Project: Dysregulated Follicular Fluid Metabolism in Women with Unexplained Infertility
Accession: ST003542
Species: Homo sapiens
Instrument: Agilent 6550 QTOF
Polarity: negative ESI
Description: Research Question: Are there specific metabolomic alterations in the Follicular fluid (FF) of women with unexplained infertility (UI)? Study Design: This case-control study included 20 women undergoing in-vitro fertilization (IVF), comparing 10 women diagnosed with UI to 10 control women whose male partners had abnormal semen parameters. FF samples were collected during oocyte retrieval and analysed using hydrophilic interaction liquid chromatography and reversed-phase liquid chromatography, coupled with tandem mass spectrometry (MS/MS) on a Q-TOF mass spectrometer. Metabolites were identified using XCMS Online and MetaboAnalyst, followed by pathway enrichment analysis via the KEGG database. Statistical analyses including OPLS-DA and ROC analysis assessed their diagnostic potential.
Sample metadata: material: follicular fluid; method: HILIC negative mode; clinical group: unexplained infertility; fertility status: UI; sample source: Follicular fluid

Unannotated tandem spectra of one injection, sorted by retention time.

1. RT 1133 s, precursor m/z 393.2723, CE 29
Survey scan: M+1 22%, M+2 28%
122.970:78 124.038:22 133.153:66 137.045:29 212.994:21 214.994:88 222.988:21 238.066:76 245.000:43 247.991:100 248.084:15 248.298:11 259.993:61 267.955:27 274.996:44 298.976:17 303.994:93

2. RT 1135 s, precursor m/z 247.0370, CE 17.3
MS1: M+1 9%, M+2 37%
111.006:100 146.023:42 159.030:32 162.013:28 175.040:43 200.958:21 203.026:34

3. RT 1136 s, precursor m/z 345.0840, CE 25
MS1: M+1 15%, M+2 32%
110.024:13 112.988:12 117.043:17 119.014:100 121.028:8 124.012:10 130.989:10 133.010:13 134.019:22 135.023:9 138.992:6 147.017:12 147.078:8 152.044:15 159.059:19 164.985:11 169.012:10 170.997:14 197.171:8 212.096:12 215.063:11 237.038:17 245.066:7 245.105:8 253.035:12 254.028:7 258.962:11 263.090:7 280.964:8 285.996:7 286.991:12 288.001:13 308.987:14 309.151:9 312.080:17 325.005:6

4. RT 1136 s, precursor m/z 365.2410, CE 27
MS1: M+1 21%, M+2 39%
103.078:40 110.016:80 119.018:57 124.999:52 134.032:52 142.989:73 149.086:100 165.000:49 166.073:41 171.999:82 172.996:39 174.032:36 175.040:63 175.990:94 177.993:39 183.005:62 192.987:96 205.145:34 211.088:53 226.007:91 233.093:32 236.054:44 238.046:42 254.048:84 258.093:43 266.087:50 269.054:77 274.865:84 278.979:51 306.976:67 307.971:39 309.050:44 311.163:49 324.979:88 327.974:64 328.979:33

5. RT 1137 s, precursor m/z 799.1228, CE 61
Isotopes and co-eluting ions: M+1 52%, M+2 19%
107.030:11 134.019:8 136.030:8 143.982:13 192.988:8 207.002:13 219.027:9 221.902:8 235.048:10 246.999:11 290.032:18 295.986:10 326.067:11 397.063:9 398.068:19 424.050:17 446.103:11 485.095:12 528.075:48 529.080:43 530.082:11 561.979:8 575.099:11 576.115:11 604.107:100 605.008:9 605.111:59 606.099:8 606.124:9 655.149:11 682.130:9 683.145:20 684.163:8 710.139:10 711.145:28 712.146:10

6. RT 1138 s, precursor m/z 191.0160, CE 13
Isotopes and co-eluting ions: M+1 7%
100.922:19 103.001:100 117.002:11 145.999:10 147.005:26 147.026:21 155.956:5 157.897:7 159.890:13 175.036:22 176.896:6 176.906:6

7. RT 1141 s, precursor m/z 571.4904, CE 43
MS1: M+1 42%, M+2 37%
101.016:100 112.892:35 120.034:34 125.096:33 131.033:33 134.022:67 154.988:30 192.988:33 203.985:80 211.974:84 238.966:29 244.156:52 268.997:53 277.979:40 280.004:49 286.066:49 294.053:32 313.004:44 354.967:28 366.988:79 400.979:44 412.983:28 422.988:77 431.983:40 440.069:28 455.075:60 457.029:32 457.222:37 462.936:42 466.997:30 484.064:40 499.011:38 502.108:46 502.989:33 511.956:28 528.082:65

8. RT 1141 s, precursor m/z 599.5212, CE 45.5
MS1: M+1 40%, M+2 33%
110.897:45 149.095:38 152.975:61 161.022:100 168.044:45 187.097:67 190.010:70 223.112:25 238.042:53 254.970:50 281.198:46 284.024:26 289.101:43 290.126:41 297.997:38 308.155:26 308.981:38 309.213:46 317.112:42 327.004:76 350.983:70 359.043:26 371.986:45 378.970:35 379.187:27 398.070:27 402.974:26 426.969:31 436.995:34 460.998:41 463.978:38 473.120:26 481.931:30 502.150:27 546.111:40 559.934:84

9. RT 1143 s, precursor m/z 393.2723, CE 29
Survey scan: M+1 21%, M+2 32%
120.042:35 130.094:49 181.024:49 184.994:45 223.013:31 225.036:46 238.993:35 240.995:68 249.020:12 254.976:100 258.059:73 274.876:43 313.230:25 326.972:85 339.157:29 354.017:20 356.997:10 372.982:35

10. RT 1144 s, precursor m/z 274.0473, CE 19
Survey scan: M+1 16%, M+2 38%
106.038:21 109.026:46 115.040:13 119.018:70 124.998:27 151.087:42 152.988:24 153.988:68 171.143:16 173.993:41 174.055:71 178.994:13 182.992:44 189.976:29 192.036:62 200.026:55 202.039:100 214.975:36 214.996:6 215.977:91 231.098:9 233.119:56 234.976:26 256.016:61 258.910:58

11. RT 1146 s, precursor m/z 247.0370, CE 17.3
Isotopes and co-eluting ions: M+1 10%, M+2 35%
161.997:100 208.073:42 231.067:50

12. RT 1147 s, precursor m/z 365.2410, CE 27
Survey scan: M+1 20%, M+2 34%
108.986:46 109.066:50 138.019:52 144.868:53 167.986:94 175.990:48 189.022:58 192.990:67 194.087:44 198.041:19 205.156:48 215.007:82 223.003:51 229.979:100 235.182:16 239.069:23 240.008:36 240.071:27 245.115:53 255.047:30 261.991:65 277.050:62 277.982:48 279.995:19 295.070:19 304.002:35 306.007:24 310.089:18 311.159:47 325.978:23 326.984:54 328.983:61 331.076:16 337.041:62 346.983:41 348.977:64

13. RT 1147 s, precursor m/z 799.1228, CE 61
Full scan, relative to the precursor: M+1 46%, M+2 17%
107.035:8 118.027:12 135.029:8 150.014:7 180.989:8 209.065:12 210.995:8 234.009:8 238.047:14 290.028:21 325.086:11 326.985:7 355.062:10 369.047:9 398.075:10 401.977:8 410.984:8 423.991:9 431.099:7 457.076:11 485.086:7 500.080:11 528.077:76 529.031:10 529.081:33 575.100:9 576.109:10 577.111:13 604.109:100 605.110:26 606.116:16 618.078:7 682.138:13 683.146:22 711.146:26 712.151:16

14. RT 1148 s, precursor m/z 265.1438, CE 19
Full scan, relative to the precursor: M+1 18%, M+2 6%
113.022:9 114.019:1 118.015:1 126.991:4 132.039:2 132.977:4 134.023:2 157.023:8 173.005:6 176.053:3 179.028:5 179.990:3 194.021:4 218.971:4 224.081:2 228.961:3 238.036:5 240.987:2 265.144:100

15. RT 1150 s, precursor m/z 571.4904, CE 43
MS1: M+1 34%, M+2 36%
110.892:42 119.013:34 130.063:100 144.113:43 166.037:27 168.989:35 182.982:53 200.103:29 200.169:62 206.024:52 215.011:61 229.144:28 248.974:35 260.988:39 298.994:37 322.987:30 357.011:38 358.987:59 373.009:34 375.953:37 378.991:24 382.204:38 385.943:29 387.175:28 396.993:31 409.009:39 421.975:47 444.001:39 478.978:43 490.354:30 492.970:44 514.984:37 529.086:31 545.990:40 553.961:28 554.944:49

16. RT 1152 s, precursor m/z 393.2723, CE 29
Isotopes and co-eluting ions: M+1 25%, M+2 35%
108.902:66 154.990:41 192.991:60 196.999:25 203.984:20 238.020:72 242.080:38 275.986:24 276.984:36 295.980:46 301.039:42 315.985:45 334.967:8 336.984:24 339.197:100 352.976:23 354.996:71 355.033:10 372.982:56 374.981:41

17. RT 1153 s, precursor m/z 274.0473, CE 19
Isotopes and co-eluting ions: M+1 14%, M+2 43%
118.995:29 120.011:32 138.011:54 149.035:94 163.036:61 174.055:24 175.060:68 176.101:22 185.110:100 187.051:13 195.872:58 196.999:20 201.891:50 202.050:28 214.911:29 220.059:14 226.989:37 230.983:20 231.076:33 236.984:38 257.003:37 258.913:34 274.045:37

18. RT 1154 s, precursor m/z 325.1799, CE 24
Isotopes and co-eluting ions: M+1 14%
183.009:40 184.014:15 197.025:9 209.044:8 238.047:100 239.019:4 239.053:10 325.178:85

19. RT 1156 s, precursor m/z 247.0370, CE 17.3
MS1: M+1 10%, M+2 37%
111.005:71 119.014:11 177.040:78 178.991:94 187.990:100 193.046:43 199.987:19

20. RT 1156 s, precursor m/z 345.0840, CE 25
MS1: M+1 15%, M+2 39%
115.049:8 119.013:90 120.015:5 131.149:5 136.018:12 145.048:11 146.025:18 156.186:13 191.073:8 196.975:11 198.978:14 204.981:14 209.044:7 210.996:16 212.060:18 215.001:9 219.987:10 228.987:17 231.996:5 237.040:14 245.090:35 248.974:16 253.036:26 267.947:13 278.978:12 291.094:9 295.135:13 303.109:18 309.043:23 326.010:27 345.084:100

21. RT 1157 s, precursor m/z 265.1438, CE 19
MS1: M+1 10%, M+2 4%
108.985:2 111.007:7 116.980:8 121.028:4 135.041:10 140.023:6 150.038:4 152.029:4 152.993:5 158.029:2 161.997:4 167.079:4 170.991:1 179.107:2 211.011:4 216.966:3 224.999:2 237.060:4 239.160:1 244.976:3 249.078:2 265.144:100

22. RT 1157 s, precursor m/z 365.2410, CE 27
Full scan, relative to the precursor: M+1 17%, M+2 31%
104.992:33 107.016:42 116.979:63 117.937:26 135.022:25 149.089:41 153.121:43 164.002:63 166.967:26 172.004:36 172.085:24 194.982:28 197.971:31 206.159:24 206.990:40 230.038:27 230.984:48 233.040:100 238.003:23 243.997:53 256.987:29 260.988:59 261.964:30 264.957:52 272.997:86 278.973:27 283.986:93 293.183:43 294.872:24 297.984:43 313.243:35 314.099:71 326.971:43 348.997:32 350.274:36 353.198:40

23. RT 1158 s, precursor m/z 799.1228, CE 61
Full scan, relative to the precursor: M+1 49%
118.028:21 182.122:8 209.068:7 217.084:7 225.977:7 238.045:7 250.316:6 258.985:8 290.028:15 297.060:11 353.045:14 354.043:7 362.989:8 429.085:6 446.093:9 484.084:11 485.093:9 490.092:8 527.038:6 528.018:7 528.076:52 529.083:32 575.105:8 576.109:8 603.074:7 604.107:100 604.994:8 605.112:55 606.113:14 612.993:8 655.143:8 682.138:13 683.092:9 710.140:11 711.131:13 712.147:9

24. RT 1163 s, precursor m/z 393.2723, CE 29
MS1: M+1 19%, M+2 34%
108.899:28 141.126:46 159.024:53 165.087:79 172.096:56 180.986:81 183.001:61 187.055:43 231.172:59 239.743:19 242.109:35 242.977:46 266.979:44 267.047:63 274.995:31 322.980:29 333.967:18 337.201:100 339.169:23 353.997:25 375.004:47

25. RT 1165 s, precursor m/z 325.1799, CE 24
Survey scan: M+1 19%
170.002:6 183.008:50 184.016:9 209.044:5 210.052:6 238.047:100 239.054:15 325.179:93

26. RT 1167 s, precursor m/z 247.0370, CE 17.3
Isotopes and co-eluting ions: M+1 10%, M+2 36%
106.051:38 146.023:78 179.005:72 228.960:100

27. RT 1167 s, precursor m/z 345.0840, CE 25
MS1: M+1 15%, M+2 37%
100.039:14 118.029:11 119.015:100 120.011:27 121.032:6 124.005:27 124.032:7 130.993:22 149.034:5 152.026:12 152.914:7 180.078:17 195.052:14 201.027:15 204.996:14 223.988:10 230.997:9 237.950:17 240.984:17 245.092:32 247.092:10 253.033:6 254.972:10 258.994:14 259.096:20 265.978:14 276.038:9 278.979:17 298.951:7 305.981:6 307.886:5 312.165:11 320.096:12 327.989:10 330.096:6 345.082:68

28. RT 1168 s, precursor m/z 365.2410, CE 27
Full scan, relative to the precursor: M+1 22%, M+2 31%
108.983:68 121.997:84 134.035:32 157.053:64 161.053:64 163.000:16 164.000:100 164.991:33 180.986:12 184.034:25 190.038:20 194.097:27 197.079:16 200.953:70 202.070:16 206.159:35 206.990:61 209.041:37 219.060:88 238.001:43 266.135:10 275.974:34 277.028:38 285.991:55 293.177:11 296.015:34 299.199:49 301.995:24 309.005:40 311.153:82 311.175:47 312.018:57 313.013:30 316.983:94 348.971:9

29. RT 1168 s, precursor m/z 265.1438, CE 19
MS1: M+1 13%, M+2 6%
111.006:18 118.028:3 119.024:9 130.027:3 134.021:17 134.047:2 139.015:3 147.990:2 151.051:1 153.031:6 160.969:3 194.988:2 198.012:5 198.969:6 204.000:3 216.986:4 218.976:3 239.047:2 265.144:100

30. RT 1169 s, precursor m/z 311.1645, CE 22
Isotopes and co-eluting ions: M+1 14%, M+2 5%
109.022:3 116.083:3 116.986:3 121.028:6 140.993:4 145.015:6 146.069:3 150.060:5 153.016:5 160.035:3 163.895:5 166.010:3 169.998:5 180.995:3 183.008:69 184.010:23 184.979:3 185.014:8 202.982:8 202.997:5 210.007:4 210.143:4 217.007:4 225.020:5 239.066:4 242.967:3 246.999:4 311.162:100

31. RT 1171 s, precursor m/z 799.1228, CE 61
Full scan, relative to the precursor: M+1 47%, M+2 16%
106.025:10 119.007:9 120.989:8 151.013:19 209.073:11 228.002:10 238.047:16 247.037:9 290.028:10 291.034:10 327.073:12 353.095:8 447.978:9 464.180:10 470.080:9 484.087:17 497.069:10 527.071:14 528.074:77 529.078:38 530.071:13 531.089:9 565.112:9 575.106:19 576.112:23 604.035:11 604.104:100 605.061:12 605.108:75 606.115:14 653.139:10 654.131:10 655.144:9 682.142:9 683.148:27 711.138:18

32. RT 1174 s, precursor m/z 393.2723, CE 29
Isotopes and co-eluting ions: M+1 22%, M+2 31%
122.970:20 124.040:17 153.959:58 164.993:27 165.088:13 172.016:50 183.006:38 184.010:66 196.101:23 198.998:25 202.049:11 238.042:56 242.982:12 265.990:49 269.122:20 276.032:15 277.985:26 282.087:8 286.980:48 297.996:28 313.983:29 314.972:16 325.960:19 328.982:16 339.194:20 339.250:19 354.998:20 368.276:100 368.316:10 374.982:38

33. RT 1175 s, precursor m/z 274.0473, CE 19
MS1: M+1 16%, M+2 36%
112.983:99 119.015:66 119.988:11 128.007:36 140.992:76 147.005:56 174.055:100 175.044:81 175.063:30 191.007:30 192.007:26 201.056:22 202.035:69 202.050:97 203.046:59 204.045:31 210.951:94 217.094:85 229.967:23 235.999:26

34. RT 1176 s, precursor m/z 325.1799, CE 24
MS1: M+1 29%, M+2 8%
178.979:5 183.008:63 184.011:14 185.005:8 209.045:4 238.047:83 239.048:12 253.015:4 325.179:100

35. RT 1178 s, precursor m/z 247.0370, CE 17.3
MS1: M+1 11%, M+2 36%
109.991:90 147.081:100 176.040:54

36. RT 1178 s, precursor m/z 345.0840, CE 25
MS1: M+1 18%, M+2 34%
118.024:14 118.153:16 119.014:100 120.011:4 121.018:22 122.019:13 131.033:8 134.023:5 161.001:9 162.001:13 176.971:15 191.101:9 202.045:5 211.012:7 212.060:8 225.039:16 227.030:10 232.971:5 237.039:16 245.092:58 246.091:16 247.087:7 257.076:4 284.989:11 291.036:13 291.096:20 303.066:12 306.964:8 317.112:9 326.980:6 335.989:7

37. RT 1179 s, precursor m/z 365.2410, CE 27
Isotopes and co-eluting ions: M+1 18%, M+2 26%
120.986:30 132.978:38 144.841:16 149.998:18 164.002:63 173.986:58 182.983:65 184.994:100 187.986:46 205.150:23 233.045:23 238.048:79 238.987:95 239.069:88 245.002:85 249.012:51 253.009:40 278.978:28 288.003:58 300.993:37 306.999:28 307.110:57 311.121:49 311.157:60 320.069:89 328.984:65 338.981:41 352.204:22

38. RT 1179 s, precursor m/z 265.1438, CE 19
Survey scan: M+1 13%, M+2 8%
103.001:6 108.990:6 111.005:13 113.010:4 114.927:2 124.058:7 129.991:5 137.995:2 138.064:3 140.992:2 150.998:2 157.010:4 175.086:6 182.984:3 207.030:5 212.065:5 216.986:8 218.987:8 219.002:2 244.962:4 265.142:100

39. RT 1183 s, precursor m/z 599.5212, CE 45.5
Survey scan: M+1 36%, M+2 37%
110.888:49 121.010:64 146.019:71 155.020:97 183.051:53 187.094:100 194.053:73 203.126:61 219.080:51 251.038:56 255.226:77 272.193:50 287.995:43 290.981:61 292.003:57 311.157:74 324.986:68 326.972:41 330.982:53 345.985:52 401.232:88 404.973:57 409.974:42 416.975:60 420.988:59 421.289:53 424.978:80 425.969:41 426.991:69 432.056:52 450.984:69 480.991:42 514.997:41 522.971:56 557.078:53 566.288:44

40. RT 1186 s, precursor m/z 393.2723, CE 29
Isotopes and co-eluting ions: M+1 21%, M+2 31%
108.899:47 110.899:26 120.019:63 135.053:48 146.035:9 160.044:100 165.087:47 208.998:30 235.998:22 240.056:50 264.974:20 288.990:31 311.987:26 329.186:54 337.207:11 356.978:22
